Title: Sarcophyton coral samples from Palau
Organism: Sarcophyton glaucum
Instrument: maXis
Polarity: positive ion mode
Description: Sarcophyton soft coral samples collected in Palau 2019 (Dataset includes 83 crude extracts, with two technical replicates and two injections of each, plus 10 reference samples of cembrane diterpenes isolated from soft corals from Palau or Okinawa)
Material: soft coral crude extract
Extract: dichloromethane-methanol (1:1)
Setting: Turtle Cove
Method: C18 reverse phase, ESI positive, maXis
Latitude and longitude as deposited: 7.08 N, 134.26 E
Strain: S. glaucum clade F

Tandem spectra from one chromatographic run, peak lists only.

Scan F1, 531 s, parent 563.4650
313.2615;100.00% 314.2631;26.86%
310.2965;25.66% 282.2648;25.42%
135.0872;22.83% 307.2156;20.75%
233.1719;16.99% 215.1598;16.74%
149.1053;14.21% 299.2913;13.02%
109.0700;12.28% 327.3231;10.70%
145.0751;10.00% 147.0905;9.26%
281.2782;8.57% 561.3832;8.52%
121.0702;8.12% 341.1965;7.03%
560.5164;6.84% 325.2018;6.19%
159.0943;5.69% 151.1214;5.60%
107.0543;5.30% 308.2139;5.10%
309.2240;4.71% 81.0331;4.56%
119.0530;4.51% 86.0664;4.46%
137.1022;4.46% 560.4475;4.46%
143.0544;4.41% 149.0681;4.36%
205.1708;4.36% 187.1245;4.31%
131.0604;4.26% 97.0298;4.21%

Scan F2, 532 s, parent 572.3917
572.3903;100.00% 512.3679;17.09%
460.2610;16.41% 248.1117;16.16%
400.2375;14.56% 266.1223;11.10%
461.2645;6.45% 202.1030;5.97%
288.1071;5.12% 513.3705;4.98%
348.1316;4.35% 249.1141;3.63%
220.1122;2.81% 274.2002;2.79%
401.2476;2.49% 230.0980;2.42%
317.1582;2.07% 569.4155;1.69%
267.1280;1.67% 371.2088;1.63%
117.0394;1.52% 570.4393;1.51%
184.8664;1.40% 149.1051;1.34%
175.0853;1.31% 289.1633;1.27%
462.2644;1.26% 221.0996;1.24%
289.1030;1.24% 343.2100;1.15%
174.1055;1.04% 147.0907;1.02%
171.0961;1.00% 349.1362;0.96%
330.1176;0.92% 514.3749;0.91%

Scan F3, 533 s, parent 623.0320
623.0328;100.00% 540.0032;70.97%
477.9837;25.42% 558.0152;25.08%
475.9873;16.47% 455.9819;14.59%
393.9630;12.82% 415.9649;8.62%
413.9704;8.34% 541.0052;7.81%
331.9418;7.21% 351.9510;5.67%
289.9294;4.20% 291.9249;4.11%
457.9768;3.78% 478.9822;3.51%
395.9612;3.41%

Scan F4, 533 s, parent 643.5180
518.4899;100.00% 500.4789;91.80%
262.2374;60.84% 501.4828;36.84%
519.4937;33.96% 280.2491;20.39%
263.2400;12.60% 520.4984;8.57%
502.4883;7.55% 281.2517;5.17%
334.2992;4.01%

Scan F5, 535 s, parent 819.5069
819.5062;100.00% 816.6008;28.12%
817.6058;18.93% 517.2743;18.13%
798.5915;9.38% 543.2905;8.19%
799.5939;7.24% 104.0747;6.91%
518.2766;6.36% 184.0504;5.04%
687.4847;3.06% 800.5988;2.21%
544.2984;2.13% 132.0716;2.13%
556.4656;1.38% 759.5260;1.29%

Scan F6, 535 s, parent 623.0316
623.0312;100.00% 540.0031;75.87%
477.9846;29.80% 558.0151;26.36%
393.9607;15.33% 475.9891;13.92%
455.9822;12.50% 415.9652;9.04%
413.9709;8.75% 541.0038;7.88%
262.2363;7.21% 331.9432;6.87%
351.9504;6.52% 353.9427;4.73%
457.9769;4.20% 289.9306;3.89%

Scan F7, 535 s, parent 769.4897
184.0506;100.00% 769.4919;63.28%
517.2737;11.44% 493.2691;6.88%
730.4103;6.77% 185.0546;6.60%
508.1630;4.89% 709.5096;4.16%

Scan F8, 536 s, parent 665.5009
665.5000;100.00% 540.4733;89.31%
558.4833;88.96% 147.9864;79.59%
541.4764;36.79% 559.4872;35.55%
129.9742;15.20% 538.5161;12.37%
329.0992;6.49% 357.0993;6.49%
560.4929;6.38% 389.1244;4.41%
542.4824;4.32% 539.5212;4.21%
500.4813;3.71%

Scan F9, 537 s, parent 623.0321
623.0314;100.00% 540.0042;96.42%
477.9845;31.71% 558.0145;28.72%
475.9890;18.43% 393.9629;17.72%
455.9817;15.32% 262.2372;13.58%
415.9640;12.02% 413.9703;10.83%
541.0054;8.70% 331.9432;7.89%
289.9293;6.89% 351.9496;6.26%
269.9212;4.97% 353.9448;4.58%

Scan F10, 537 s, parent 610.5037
610.5037;100.00% 295.1766;49.88%
84.9923;17.58% 193.1378;16.10%
297.1912;13.73% 109.0696;7.48%
165.1386;6.57% 95.0516;6.55%
296.1780;6.25% 151.1221;6.02%
257.2298;5.35% 239.2175;4.83%
310.2029;4.76% 144.0754;4.23%
325.1993;4.21% 194.1393;4.13%
608.6683;4.08% 282.2649;3.59%
149.1061;3.54% 607.4025;3.52%
177.1398;3.42% 357.1895;3.23%
145.0772;3.04% 355.1834;2.81%
323.1871;2.79% 157.0227;2.77%
149.0659;2.66% 275.2384;2.66%
310.2979;2.57% 267.1414;2.41%
151.0852;2.37% 150.1097;2.01%

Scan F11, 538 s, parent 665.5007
665.5007;100.00% 558.4839;87.50%
540.4724;85.01% 147.9867;79.20%
559.4871;38.38% 541.4756;36.01%
538.5153;14.60% 129.9736;13.87%
542.4781;5.08% 560.4882;4.84%
539.5221;4.49% 500.4814;3.67%

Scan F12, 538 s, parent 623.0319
623.0324;100.00% 540.0034;84.91%
477.9854;31.75% 558.0143;26.00%
393.9621;18.21% 475.9882;17.05%
455.9829;13.78% 262.2373;13.50%
415.9662;12.02% 413.9708;9.79%
331.9424;8.69% 541.0084;6.95%
500.4805;6.60% 351.9492;6.49%
353.9450;5.09% 457.9798;4.87%
207.1554;4.45% 289.9299;4.43%
291.9270;3.89%

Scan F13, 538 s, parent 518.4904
500.4774;100.00% 518.4893;47.31%
501.4838;42.94% 280.2484;39.16%
262.2379;21.26% 334.2967;12.87%
502.4877;9.05% 281.2508;8.64%
91.0192;6.34% 83.0489;5.38%
256.2461;5.15% 95.0502;5.11%
81.0332;4.44% 245.2069;4.38%
93.0361;4.09% 263.2377;4.07%
109.0684;4.02%

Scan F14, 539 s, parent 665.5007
665.5001;100.00% 558.4835;96.29%
147.9866;89.79% 540.4721;86.87%
559.4869;38.57% 541.4762;37.06%
129.9732;15.73% 538.5176;14.81%
542.4796;9.28% 560.4910;6.63%
539.5215;6.45%

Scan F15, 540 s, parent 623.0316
623.0314;100.00% 540.0031;77.10%
477.9855;27.04% 558.0153;22.74%
475.9888;17.75% 393.9629;14.48%
262.2377;13.92% 455.9811;12.73%
413.9688;12.12% 415.9648;12.01%
331.9423;9.48% 207.1541;6.87%
541.0042;6.68% 351.9505;6.55%
165.1391;5.72% 457.9799;5.20%
289.9308;5.07% 353.9449;4.59%
352.9321;4.15% 500.4800;4.01%
269.9193;3.57%

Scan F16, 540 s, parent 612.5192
612.5188;100.00% 297.1925;27.08%
610.5033;22.22% 84.9927;15.43%
295.1768;14.23% 177.1401;6.62%
195.1533;6.18% 257.2302;5.57%
193.1378;4.29% 144.0754;4.15%
298.1968;3.18% 97.0672;2.86%
239.2207;2.81% 356.2721;2.57%
95.0514;2.51% 296.1821;2.35%
109.0696;2.05% 121.0710;1.91%
609.4163;1.91% 135.0864;1.86%
165.1408;1.63% 171.0413;1.42%
123.0881;1.36% 610.4399;1.32%
111.0854;1.21% 258.2359;1.17%
81.0322;1.17% 151.1229;1.14%
178.1451;1.09% 196.1579;1.09%

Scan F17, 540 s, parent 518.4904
500.4776;100.00% 280.2492;46.00%
518.4893;32.32% 501.4830;30.86%
262.2386;22.28% 281.2503;11.00%
334.3003;10.47% 263.2372;9.16%
109.0692;8.10% 95.0517;7.18%
121.0709;7.14% 91.0179;6.85%
97.0682;5.93% 119.0555;5.79%
93.0359;4.73% 502.4897;4.51%

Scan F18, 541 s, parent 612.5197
612.5194;100.00% 297.1929;24.96%
84.9929;13.77% 610.5038;11.13%
295.1768;8.22% 177.1405;6.63%
195.1528;6.02% 298.1965;4.41%
239.2193;4.30% 257.2317;3.74%
144.0749;3.45% 193.1370;2.73%
95.0518;2.55% 356.2662;2.33%
97.0667;1.93% 121.0706;1.58%
109.0695;1.43% 171.0424;1.26%
165.1376;1.24% 296.1797;1.09%
355.1813;1.04% 196.1556;1.02%
85.9976;1.01% 339.1817;1.00%

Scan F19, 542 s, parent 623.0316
623.0314;100.00% 540.0032;72.38%
477.9837;27.62% 558.0146;21.27%
393.9621;15.44% 475.9896;14.95%
455.9824;13.64% 262.2365;12.04%
413.9697;9.98% 331.9405;8.57%
415.9647;8.46% 207.1545;7.83%
541.0059;7.16% 165.1396;6.23%
351.9501;4.73% 457.9773;4.12%
189.1422;3.95% 353.9438;3.67%

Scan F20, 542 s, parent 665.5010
558.4839;100.00% 147.9866;96.34%
665.5003;96.04% 540.4724;88.43%
541.4771;38.40% 559.4875;33.40%
129.9735;17.58% 538.5156;13.90%
560.4926;7.38% 542.4808;6.77%
539.5223;5.24% 300.2787;4.33%

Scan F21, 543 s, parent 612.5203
612.5191;100.00% 297.1920;24.77%
84.9926;12.34% 610.5030;7.89%
195.1528;7.73% 177.1400;7.20%
298.1953;4.84% 257.2308;4.55%
144.0746;4.46% 295.1768;4.09%
239.2199;4.03% 109.0700;1.93%
97.0678;1.75% 95.0520;1.71%
356.2725;1.69% 355.1805;1.60%
121.0715;1.41% 153.1366;1.35%
333.1928;1.23% 135.0886;1.22%
111.0851;1.16% 275.2432;1.16%
123.0876;1.06% 610.4248;1.04%
296.1805;1.03% 193.1353;1.02%
196.1563;1.02%

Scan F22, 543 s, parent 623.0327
623.0315;100.00% 540.0033;78.71%
477.9837;23.90% 558.0128;23.72%
475.9882;17.78% 455.9807;16.23%
393.9615;14.88% 262.2371;13.08%
413.9696;11.00% 207.1535;10.40%
415.9637;10.21% 165.1392;9.01%
541.0065;7.88% 331.9411;7.26%
351.9496;6.05% 189.1417;5.58%
289.9320;5.37% 457.9769;4.95%
353.9449;4.41% 373.9541;4.39%

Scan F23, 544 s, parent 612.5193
612.5193;100.00% 297.1919;24.61%
84.9927;19.75% 195.1532;8.15%
177.1397;7.04% 298.1965;5.16%
144.0752;4.87% 239.2187;4.52%
257.2317;4.39% 610.5018;4.26%
356.2673;2.66% 109.0690;2.27%
95.0514;2.16% 295.1748;1.95%
97.0674;1.93% 135.0891;1.52%
153.1370;1.41% 83.0497;1.38%
121.0702;1.22% 196.1537;1.18%
275.2440;1.16% 123.0866;1.13%
111.0851;1.12% 359.2131;1.12%
171.0400;1.08% 609.4156;1.04%
85.0659;1.00%

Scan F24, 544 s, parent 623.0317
623.0317;100.00% 540.0035;82.62%
477.9843;31.17% 558.0164;25.81%
475.9891;18.64% 393.9620;16.67%
455.9821;15.79% 413.9698;11.50%
415.9654;10.79% 331.9408;9.61%
262.2361;8.79% 207.1546;8.62%
351.9497;8.37% 165.1397;7.61%
541.0076;6.78% 290.9137;4.97%
457.9749;4.84% 189.1421;4.79%
84.9932;4.46% 478.9867;4.31%
289.9301;3.77% 95.0513;3.72%

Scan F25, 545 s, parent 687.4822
687.4832;100.00% 169.9708;12.81%
371.2113;5.68% 685.4409;4.06%
431.2368;3.88% 627.4593;3.74%
151.9585;2.64% 372.2142;2.30%
628.4634;2.27% 432.2391;1.87%
578.5131;1.45% 625.4338;1.37%
369.1963;1.21% 629.4617;1.16%
184.8676;1.12% 124.9109;1.03%
684.4590;0.86% 260.2221;0.82%
684.5212;0.77% 262.2345;0.76%
500.4871;0.73% 341.1989;0.72%
433.2407;0.69% 434.2136;0.67%
518.4905;0.63% 399.2022;0.62%
560.5034;0.58% 121.0686;0.57%
401.2188;0.57% 578.3161;0.56%
133.0700;0.54% 345.1997;0.54%
159.0909;0.53% 302.8157;0.53%
438.2990;0.53% 169.0743;0.52%

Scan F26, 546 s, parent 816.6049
816.6019;100.00% 798.5908;37.11%
104.0743;19.21% 799.5962;18.64%
814.5867;11.64% 132.0733;7.33%
687.4802;5.11% 184.0504;4.70%
800.5997;4.53% 556.4692;4.15%
760.5367;4.04% 745.5002;2.27%
472.3616;2.19% 257.1946;2.06%
759.5367;1.89% 813.5508;1.76%
813.6509;1.71% 688.4926;1.69%
557.4713;1.67% 283.0022;1.58%

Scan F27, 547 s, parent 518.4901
500.4781;100.00% 518.4891;53.08%
280.2469;43.70% 501.4835;39.94%
262.2369;32.03% 515.3590;12.88%
502.4887;12.32% 119.0548;11.91%
109.0691;9.17% 133.0735;7.04%
263.2397;6.89% 281.2484;6.38%
335.3087;5.83% 515.4169;5.42%
250.1246;5.02% 334.2943;5.02%
256.2437;4.92% 245.2122;4.66%
97.0681;4.51% 282.2523;4.36%
105.0363;4.31% 231.1225;4.16%
187.1312;4.06%

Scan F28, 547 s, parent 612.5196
612.5190;100.00% 297.1921;24.65%
84.9927;19.20% 195.1529;7.48%
177.1403;5.55% 298.1952;4.28%
144.0744;3.81% 257.2313;3.62%
239.2200;3.13% 610.5027;2.50%
356.2672;1.91% 97.0672;1.90%
95.0513;1.54% 121.0719;1.25%
111.0848;1.23% 109.0687;1.21%
333.1921;1.18% 111.0488;1.13%
125.0653;1.06% 123.0868;1.04%

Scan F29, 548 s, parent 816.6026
816.6035;100.00% 798.5928;23.01%
104.0743;20.14% 814.5910;17.31%
799.5945;13.85% 184.0505;11.05%
132.0719;8.89% 745.4906;5.51%
800.6005;4.14% 746.4881;4.07%
687.4814;3.63% 760.5350;3.16%
556.4646;2.93% 759.5346;2.27%
178.0818;1.85% 813.6111;1.73%
105.0767;1.59% 813.6961;1.28%
757.5196;1.15% 761.5480;1.11%
814.7051;1.00% 86.0610;0.93%
688.4834;0.93%

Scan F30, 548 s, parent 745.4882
745.4902;100.00% 184.0504;71.83%
493.2722;22.31% 687.4821;9.07%
428.3670;5.75% 688.4860;5.38%
494.2759;4.82% 185.0535;4.41%
509.1781;3.79% 518.4867;3.09%
